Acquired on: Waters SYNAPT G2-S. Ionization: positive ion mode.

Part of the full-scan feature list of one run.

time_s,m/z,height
484,200.237,4.7e3
487,288.253,4.7e4
487,158.154,4.2e3
488,365.277,3.2e4
488,240.232,3.1e4
488,381.251,2.6e4
488,343.295,2.1e4
489,214.253,1.0e4
491,230.247,8.6e4
491,288.289,2.9e3
492,244.263,1.1e4
493,271.188,3.6e3
496,128.951,7.9e3
502,149.024,9.0e3
502,245.078,8.2e3
504,113.963,1.0e4
512,316.283,8.3e3
513,282.278,3.5e3
514,374.325,1.8e4
514,242.284,3.1e3
515,194.117,1.2e4
515,304.299,9.6e3
516,258.279,2.8e4
519,453.166,1.8e4
519,437.193,9.7e3
519,415.211,6.3e3
519,581.838,2.9e3
520,268.263,1.9e4
520,371.326,1.7e4
520,409.281,1.5e4
520,393.307,1.3e4
520,209.190,8.9e3
520,493.785,5.2e3
520,515.798,5.0e3
520,537.811,4.5e3
520,496.263,4.1e3
520,518.276,3.4e3
520,559.824,3.4e3
520,491.306,2.8e3
520,540.290,2.7e3
